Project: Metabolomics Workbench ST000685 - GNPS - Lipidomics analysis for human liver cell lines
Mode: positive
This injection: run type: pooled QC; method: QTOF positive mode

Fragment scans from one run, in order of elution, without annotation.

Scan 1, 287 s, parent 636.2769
m/z: 337.1568,533.3293,619.2943,619.5211,621.3007,621.3209
Abundance: 389,687,1000,111,93,111

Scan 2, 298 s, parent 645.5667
m/z: 88.1124,525.9010,558.4599,585.2756,627.7386,628.4286,645.5665
Abundance: 97,11,22,9,8,14,1000

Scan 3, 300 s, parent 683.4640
m/z: 59.0630,264.2668,500.4281,500.4481,567.2473,623.3136,623.4486,624.4402,643.2896,683.4614
Abundance: 60,44,41,31,65,449,205,91,162,1000

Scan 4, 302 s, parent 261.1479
m/z: 54.9867,98.9748,99.9798,116.9845,140.0010,141.0047,160.0360,177.0494,201.0249
Abundance: 100,1000,176,48,466,479,255,179,191

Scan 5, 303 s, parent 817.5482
m/z: 163.1097,179.1073,184.0736,219.1725,364.1925,470.2291,526.2900,576.2670,582.3526,582.3690,632.3299,688.3969,744.4588,800.5091,800.5234,814.9338,817.5484
Abundance: 54,24,48,199,25,54,53,43,24,16,124,346,136,43,100,15,1000

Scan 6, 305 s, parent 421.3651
m/z: 149.0218,150.0214,198.9583,231.0126,256.9955,275.0204,300.9874,321.1443,361.1440,421.3673
Abundance: 58,145,33,72,199,39,21,21,45,1000

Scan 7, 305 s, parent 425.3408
m/z: 95.0820,135.1158,137.1384,181.1575,253.1408,313.1807,365.3461,369.2430,383.3167,393.3686,425.3369
Abundance: 22,58,52,45,35,146,63,276,86,33,1000

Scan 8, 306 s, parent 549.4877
m/z: 59.0632,69.0733,95.0848,98.9807,121.0989,121.1090,137.1313,160.9920,377.1235,489.2495,489.2728,507.2604,549.4886
Abundance: 7,34,9,14,5,10,8,6,9,70,10,10,1000

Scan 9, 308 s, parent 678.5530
m/z: 184.0729,185.0763,186.0774,187.0799,678.5532
Abundance: 386,130,148,19,1000

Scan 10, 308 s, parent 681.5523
m/z: 468.4735,474.4666,498.4855,621.3123,622.4788,681.5521
Abundance: 23,25,183,31,318,1000

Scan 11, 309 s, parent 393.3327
m/z: 57.0734,113.1323,149.0217,150.0269,151.0282,167.0343,168.0369,169.0425,191.1810,227.8726,281.1654,333.2797,376.2588,393.3345
Abundance: 15,28,218,234,160,39,42,55,11,12,24,37,122,1000

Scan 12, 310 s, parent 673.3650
m/z: 184.0718,335.2148,613.4608
Abundance: 1000,504,170
